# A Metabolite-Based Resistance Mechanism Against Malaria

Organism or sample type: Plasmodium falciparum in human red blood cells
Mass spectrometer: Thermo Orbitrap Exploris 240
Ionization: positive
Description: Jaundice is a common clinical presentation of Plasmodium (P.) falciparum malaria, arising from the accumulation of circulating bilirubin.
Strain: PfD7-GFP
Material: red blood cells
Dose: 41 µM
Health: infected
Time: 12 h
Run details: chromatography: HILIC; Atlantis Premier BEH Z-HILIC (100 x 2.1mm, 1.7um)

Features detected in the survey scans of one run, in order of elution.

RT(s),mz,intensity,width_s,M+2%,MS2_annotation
535,90.0547,7.7e5,5,-,C3H8NO2+
536,262.1281,1.5e6,5,-,CAR 4:1;O2; C11H19NO6 [M+H]+
537,132.0747,8.5e5,3,-,
538,111.0915,1.3e6,6,-,C6H11N2+
540,90.0548,1.5e6,5,-,C3H8NO2+
542,132.0765,4.7e7,12,-,
542,416.1971,1.1e6,7,-,
543,263.1459,5.8e6,9,1,C8H19N6O4+
543,133.0798,2.1e6,8,-,
543,285.1278,1.7e6,10,-,
544,74.0963,1.1e7,10,-,
544,170.0324,3.5e6,13,8,
544,154.0585,3.3e6,14,-,
545,90.0548,2.3e6,7,-,C3H8NO2+
546,111.0915,1.2e6,6,-,C6H11N2+
546,263.0823,6.6e5,14,-,
549,74.0963,1.2e7,6,-,
550,120.0653,1.2e6,5,-,C4H10NO3+
551,74.0963,1.2e7,7,-,
554,120.0653,1.6e6,5,-,C4H10NO3+
558,74.0963,1.3e7,4,-,
560,74.0963,1.3e7,4,-,
563,111.0915,1.3e6,8,-,C6H11N2+
564,74.0963,1.3e7,6,-,
566,74.0963,1.3e7,5,-,
568,74.0963,1.3e7,4,-,
569,75.0996,6.1e5,38,-,
570,74.0963,1.3e7,8,-,
570,279.6857,1.4e6,16,-,
574,283.0694,7.9e5,4,-,
574,521.1676,6.0e5,5,-,
575,261.0875,2.0e7,8,-,C8H18N2O4S [M+Na]+
575,278.0648,1.3e6,8,-,
576,499.1857,1.3e7,16,3,
576,166.0530,9.4e5,6,-,Methionine sulfoxide; C5H11NO3S [M+H]+
576,618.2345,7.1e5,5,-,
577,737.2839,1.4e7,15,11,
577,515.1596,5.8e6,16,-,C16H36KN4O8S2+
577,534.1208,2.3e6,9,13,
577,533.1233,2.2e6,15,-,
